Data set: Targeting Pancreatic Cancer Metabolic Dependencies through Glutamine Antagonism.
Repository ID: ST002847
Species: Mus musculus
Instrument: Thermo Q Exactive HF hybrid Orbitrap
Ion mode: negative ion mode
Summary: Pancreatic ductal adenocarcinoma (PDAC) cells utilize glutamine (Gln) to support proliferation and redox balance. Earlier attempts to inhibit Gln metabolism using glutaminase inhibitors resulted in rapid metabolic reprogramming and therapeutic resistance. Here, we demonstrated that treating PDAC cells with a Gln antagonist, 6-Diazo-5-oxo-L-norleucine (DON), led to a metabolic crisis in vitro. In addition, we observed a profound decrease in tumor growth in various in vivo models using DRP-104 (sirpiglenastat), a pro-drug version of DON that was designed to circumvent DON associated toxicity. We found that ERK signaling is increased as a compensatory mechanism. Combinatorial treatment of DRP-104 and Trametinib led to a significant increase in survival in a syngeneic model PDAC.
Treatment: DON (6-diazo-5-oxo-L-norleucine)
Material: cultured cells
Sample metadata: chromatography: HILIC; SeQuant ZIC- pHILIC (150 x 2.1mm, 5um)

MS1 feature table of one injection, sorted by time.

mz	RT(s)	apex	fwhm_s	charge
333.0580	836	1.2e5	5	-
134.8637	836	4.8e4	22	-
78.0962	836	4.5e4	6	-
488.0992	836	3.7e4	26	-
78.1088	838	4.6e4	6	-
157.1223	838	3.8e4	60	-
122.0270	838	3.7e4	6	-
403.1441	838	3.4e4	30	-
78.0862	838	2.8e4	8	-
189.0508	839	1.2e5	14	-
94.9964	839	7.0e4	13	-
91.0365	839	4.9e4	12	-
89.0415	840	8.2e4	102	-
158.9242	840	7.1e4	25	-
319.0426	840	5.6e4	17	-
500.9699	840	3.4e4	12	-
122.0231	841	7.2e4	6	-
78.0952	841	4.6e4	8	-
78.0833	841	3.3e4	5	-
78.1061	841	3.3e4	10	-
167.0568	841	2.7e4	36	-
470.9860	843	1.3e5	20	-
80.9639	843	1.3e5	107	-
532.9417	843	1.3e5	17	1
93.0332	843	3.0e4	48	-
96.9505	844	9.5e4	6	-
313.0434	844	7.5e4	21	-
512.9677	844	6.5e4	15	-
78.0837	844	4.5e4	8	-
452.9762	844	4.3e4	14	-
122.0450	844	4.2e4	8	-
78.1057	844	4.1e4	5	-
78.0944	844	3.8e4	5	-
157.1226	844	3.2e4	65	-
414.9911	844	3.2e4	17	-
480.9705	844	2.7e4	19	-
490.9859	845	6.8e4	16	-
122.0020	845	5.0e4	25	-
349.0532	845	4.1e4	29	-
653.0380	845	3.9e4	13	-
488.0897	845	3.0e4	12	-
373.9829	845	3.0e4	16	-
78.0956	847	4.5e4	15	-
181.0134	847	3.9e4	16	-
378.9803	848	9.1e4	17	-
532.0283	848	3.1e4	13	-
393.1485	849	1.2e5	15	-
78.9703	849	1.0e5	6	-
168.9900	849	4.9e4	11	-
317.0981	849	2.8e4	17	-
519.0504	851	1.9e5	12	1
398.9540	851	8.2e4	16	-
380.9438	851	6.4e4	15	-
476.9563	851	5.9e4	16	-
122.0462	851	4.7e4	11	-
158.9247	851	4.4e4	33	-
478.9203	851	4.3e4	16	-
369.9759	851	3.3e4	21	-
336.9987	852	7.3e4	17	-
199.0005	852	5.5e4	15	-
78.0960	852	4.8e4	15	-
78.0848	852	4.4e4	8	-
78.1073	852	4.0e4	24	-
476.9316	852	3.3e4	17	-
165.9781	852	3.1e4	25	-
496.9302	852	2.9e4	15	-
454.9747	852	2.6e4	13	-
96.9515	853	1.5e5	9	-
259.0994	853	7.5e4	7	-
94.9630	853	5.9e4	9	-
338.9878	853	5.0e4	17	-
78.1069	853	4.6e4	9	-
300.9778	853	4.3e4	11	-
258.9461	855	1.1e5	15	-
122.0250	855	7.3e4	13	-
523.0558	855	2.7e4	14	-
445.0139	856	4.9e4	12	-
122.0023	856	4.1e4	7	-
201.9640	856	2.6e4	15	-
134.8636	857	4.0e4	11	-
203.9755	858	8.8e4	13	-
244.9515	858	5.3e4	28	-
91.0369	858	4.5e4	44	-
342.9282	858	3.1e4	20	-
262.9623	860	1.6e5	17	-
426.0115	860	1.2e5	17	1
368.0578	861	6.6e4	13	-
122.0031	861	3.3e4	9	-
78.0846	861	3.3e4	9	-
122.0251	862	5.2e4	9	-
176.9784	862	3.4e4	16	-
254.9879	862	2.7e4	29	-
255.9121	864	5.7e4	85	-
324.9178	864	4.0e4	29	-
172.9569	865	4.7e4	22	-
254.8392	865	2.8e4	37	-
122.0238	866	5.3e4	5	-
336.8864	868	7.2e4	29	-
174.9039	868	3.9e4	35	-
154.9737	868	3.9e4	9	-
326.9796	868	3.6e4	13	-
175.9456	868	3.5e4	28	-
78.0959	868	3.0e4	17	-
78.0845	868	2.9e4	19	-
198.9171	869	1.9e5	32	-
261.0720	869	1.8e5	12	1
374.8456	869	1.0e5	29	1
118.9502	869	5.3e4	76	-
315.8785	869	3.8e4	44	-
196.9280	869	3.7e4	73	-
396.8528	869	3.4e4	27	-
505.9868	870	8.1e4	54	1
134.8641	870	6.2e4	32	-
78.1082	870	2.7e4	33	-
316.8760	870	2.6e4	28	-
184.9390	872	4.2e4	33	-
332.0201	872	2.7e4	15	-
372.8566	872	2.7e4	28	-
236.9091	873	3.5e4	15	-
95.9747	873	2.7e4	44	-
136.9607	873	2.6e4	33	-
96.9860	874	1.2e5	9	-
235.9123	874	4.6e4	28	-
185.0314	874	4.0e4	8	-
158.9431	874	3.5e4	29	-
220.8989	874	3.4e4	30	-
488.0959	874	2.8e4	36	-
78.0850	874	2.8e4	11	-
340.9394	874	2.8e4	29	-
313.8897	874	2.7e4	32	-
306.9072	876	7.9e4	15	-
294.8796	876	7.2e4	28	-
276.8945	876	6.8e4	34	-
122.0248	876	4.3e4	12	-
118.9971	876	3.9e4	15	-
175.9460	876	3.6e4	17	-
122.0026	876	3.2e4	16	-
78.1071	876	3.0e4	14	-
114.0548	876	3.0e4	23	-
390.8670	876	2.7e4	25	-
426.0212	876	2.6e4	33	-
149.0080	877	5.9e4	19	-
330.9005	879	5.1e4	27	1
184.9397	879	4.2e4	11	-
111.0075	879	2.9e4	53	-
338.0655	880	1.1e5	13	1
146.0447	880	7.1e4	12	-
122.0260	880	3.9e4	11	-
238.9096	880	3.2e4	38	-
78.0855	880	2.7e4	7	-
122.0485	880	2.6e4	5	-
96.9853	881	1.1e5	13	-
387.0437	881	3.4e4	12	-
96.9762	881	2.9e4	27	-
94.9960	882	6.8e4	34	-
82.9529	882	3.4e4	54	-
185.0296	882	3.4e4	12	-
174.9871	882	3.2e4	28	-
122.0469	882	2.9e4	6	-
172.9571	884	1.0e5	50	-
154.9461	884	2.9e4	30	-
132.8666	885	1.1e5	53	-
127.8959	886	4.5e4	37	-
121.0282	888	4.2e4	55	-
122.0264	888	3.5e4	15	-
96.9507	889	7.3e4	15	-
165.0184	890	7.3e4	37	-
572.1447	890	6.9e4	22	1
272.0882	890	2.8e4	22	-
362.1194	890	2.6e4	15	-
135.9697	891	9.2e4	30	-
633.1244	891	8.5e4	17	-
610.8694	891	2.7e4	14	1
94.9631	893	4.7e4	14	-
122.0269	893	3.7e4	17	-
714.2420	893	3.1e4	13	-
91.0056	893	3.1e4	14	-
305.5694	894	1.3e5	13	-
134.8643	894	6.6e4	27	-
611.4140	894	2.6e4	13	-
168.9804	895	1.4e5	12	-
318.0933	895	4.7e4	14	-
122.0037	895	2.6e4	24	-
191.0189	897	1.8e5	61	-
128.0340	897	7.3e4	109	-
281.0443	897	2.6e4	9	-
243.0616	898	1.5e5	11	-
165.0185	898	7.6e4	16	-
96.9755	898	6.7e4	80	-
610.1113	898	3.2e4	12	-
139.0058	899	1.2e5	13	-
588.0732	899	4.0e4	16	1
165.0397	899	3.5e4	17	-
304.0776	900	2.8e4	13	-
535.0825	902	4.0e4	29	2
276.5572	903	3.8e4	16	-
132.0290	903	3.8e4	13	-
78.0856	905	2.6e4	5	-
78.9704	907	8.5e4	12	-
113.0344	907	4.8e4	12	-
114.9006	907	2.9e4	42	-
269.0382	907	2.6e4	10	-
210.9714	909	6.9e4	13	-
334.9563	909	5.7e4	9	-
156.9352	909	5.5e4	13	-
148.9632	909	5.0e4	12	-
373.2078	909	4.1e4	15	-
205.0343	909	3.0e4	16	-
415.0381	909	2.7e4	9	-
228.9202	910	1.1e5	12	-
78.9708	910	8.5e4	12	-
96.9507	910	7.1e4	9	-
78.9455	910	6.6e4	9	-
94.9631	910	5.9e4	9	-
322.9288	910	5.9e4	13	-
287.9523	910	5.6e4	12	-
345.0234	910	4.0e4	12	-
91.0056	910	3.9e4	9	-
270.9383	910	3.5e4	10	-
158.9435	910	2.9e4	26	-
366.9258	910	2.8e4	13	1
96.9500	911	5.6e4	5	-
165.0184	911	3.8e4	9	-
78.0819	911	2.6e4	32	-
78.9451	912	8.9e4	24	-
88.9715	912	5.3e4	12	-
89.0025	912	3.3e4	16	-
166.9347	912	3.1e4	12	-
122.0440	912	3.1e4	27	-
252.9138	914	1.4e5	8	-
273.0009	914	1.1e5	12	-
97.9579	914	4.2e4	4	-
336.8767	914	4.0e4	8	-
348.9014	914	3.4e4	8	1
216.9176	915	1.5e5	8	-
282.9519	915	1.0e5	8	-
122.0010	915	3.7e4	13	-
200.9851	915	2.7e4	13	-
370.9676	916	1.9e5	8	1
80.9639	916	8.9e4	24	-
122.0233	916	7.7e4	5	-
336.8673	916	6.5e4	7	-
122.0451	916	5.5e4	8	-
78.0829	916	3.7e4	17	-
78.1059	918	5.6e4	5	-
97.1850	918	4.4e4	7	-
488.0879	918	4.2e4	8	-
78.0948	918	3.1e4	8	-
78.1174	919	2.6e4	8	-
122.0459	921	8.8e4	18	-
78.1064	921	8.4e4	14	-
78.0837	921	7.9e4	12	-
91.0364	921	5.4e4	19	-
122.0283	921	4.0e4	18	-
114.0547	921	3.6e4	49	-
78.0982	921	3.6e4	8	-
78.0814	921	3.5e4	13	-
143.1063	921	3.2e4	17	-
217.9078	921	3.1e4	20	-
122.0183	921	3.0e4	9	-
121.9966	921	2.9e4	16	-
78.0930	921	2.7e4	11	-
122.0239	922	1.4e5	7	-
122.0018	922	1.0e5	8	-
78.0954	922	9.4e4	13	-
78.1082	922	6.3e4	5	-
93.0333	922	3.3e4	7	-
122.0687	922	3.3e4	16	-
121.9795	922	3.0e4	16	-
78.1013	922	2.9e4	8	-
98.9721	923	1.2e5	16	-
78.0840	923	9.4e4	14	-
488.0953	923	6.9e4	13	-
78.1070	923	6.5e4	12	-
116.9334	923	5.1e4	9	-
122.0362	923	3.3e4	8	-
122.0312	923	3.1e4	17	-
121.9798	923	2.9e4	22	-
78.0993	923	2.7e4	17	-
101.0230	923	2.7e4	18	-
178.9114	923	2.7e4	9	-
122.0244	924	1.7e5	9	-
218.9042	924	1.3e5	20	-
96.6678	924	8.4e4	13	-
78.0849	924	8.0e4	7	-
97.2510	924	7.8e4	7	-
78.1068	924	6.9e4	17	-
78.1185	924	4.9e4	9	-
196.9719	924	4.2e4	14	-
78.0735	924	4.2e4	7	-
196.8843	924	3.4e4	14	-
78.0982	924	3.2e4	14	-
396.8240	924	2.7e4	16	-
254.8931	926	1.3e5	13	-
122.0473	926	1.1e5	7	-
122.0256	926	1.0e5	10	-
98.9728	926	9.1e4	8	-
78.1076	926	8.2e4	8	-
128.0093	926	7.0e4	12	-
78.0855	926	5.5e4	8	-
196.8720	926	5.2e4	11	-
338.8531	926	5.2e4	17	-
93.0176	926	4.6e4	45	-
91.0055	926	4.4e4	13	-
406.0138	926	4.2e4	17	-
78.1051	926	3.8e4	26	-
84.0078	926	3.8e4	12	-
374.8514	926	3.7e4	18	-
122.0210	926	3.7e4	12	-
78.1178	926	3.2e4	13	-
122.0324	926	3.2e4	14	-
122.0399	926	3.0e4	14	-
427.9953	926	2.9e4	13	-
174.8952	926	2.8e4	7	-
96.7335	927	1.2e5	13	-
98.9365	927	1.2e5	14	-
97.1850	927	1.1e5	10	-
122.0021	927	9.9e4	9	-
78.0959	927	7.9e4	8	-
194.2846	927	4.0e4	14	-
276.8750	927	3.8e4	12	-
78.1054	927	3.8e4	9	-
195.5717	927	3.5e4	13	-
195.9302	927	3.5e4	18	-
78.0998	927	3.2e4	12	-
238.8788	927	2.8e4	14	-
97.2514	928	7.4e4	15	-
122.0247	928	6.2e4	14	-
96.9705	928	5.9e4	13	-
294.8857	928	5.5e4	20	-
488.1027	928	3.4e4	5	-
96.9480	928	3.2e4	12	-
78.1186	928	2.9e4	8	-
122.0168	928	2.9e4	13	-
218.9126	928	2.7e4	16	-
130.0860	928	2.7e4	20	-
217.8348	928	2.7e4	20	-
456.8061	930	1.4e5	16	-
232.8823	930	9.3e4	18	-
122.0026	930	8.5e4	12	-
314.8759	930	6.2e4	14	-
488.0888	930	5.3e4	9	-
216.9658	930	4.8e4	16	-
157.1222	930	4.1e4	34	-
352.8316	930	4.1e4	17	-
78.0729	930	3.5e4	13	-
122.0299	930	3.2e4	14	-
576.7551	930	3.1e4	16	-
308.0468	931	7.1e4	26	-
78.0953	931	5.3e4	8	-
97.9630	931	3.3e4	9	-
78.1094	931	2.8e4	6	-
442.0155	932	1.0e5	25	1
125.8987	932	9.7e4	12	-
91.0050	932	5.4e4	42	-
174.8942	932	4.9e4	13	-
96.6681	932	2.8e4	6	-
414.8354	932	2.7e4	18	-
80.9639	934	8.9e4	10	-
236.8922	934	6.6e4	29	-
78.0953	934	4.5e4	8	-
238.8904	934	3.9e4	10	-
254.9028	935	1.5e5	19	-
96.9755	935	9.2e4	8	-
282.9522	935	7.3e4	10	-
336.8673	935	6.9e4	9	-
94.9967	935	6.3e4	9	-
91.0370	935	4.9e4	17	-
158.9335	936	3.8e4	10	-
216.9179	937	1.7e5	13	-
352.9577	937	7.7e4	9	-
174.9777	937	4.3e4	14	-
314.8697	937	3.2e4	13	-
194.9355	939	1.6e5	9	-
111.0074	939	1.0e5	16	-
80.9640	939	9.2e4	11	-
348.9016	939	7.4e4	15	-
270.9245	939	6.3e4	15	-
175.9363	939	6.1e4	17	-
179.0553	939	5.1e4	118	-
238.8999	939	4.1e4	19	-
336.8766	939	4.1e4	15	-
404.0427	939	3.2e4	20	-
254.9903	940	1.7e5	9	-
604.0676	940	5.3e4	17	1
330.8908	940	3.0e4	16	1
93.0176	941	4.0e4	9	-
96.9844	943	4.7e4	12	-
96.9503	944	6.4e4	14	-
133.0132	944	5.0e4	18	-
288.9487	945	3.5e4	21	-
314.9045	945	2.6e4	55	-
135.9698	947	7.8e4	72	-
94.9967	947	6.3e4	8	-
94.9632	947	5.6e4	8	-
311.1677	947	4.8e4	130	-
265.1471	947	4.3e4	121	1
91.0056	947	3.9e4	6	-
226.9408	947	3.6e4	23	-
236.9018	948	1.1e5	43	-
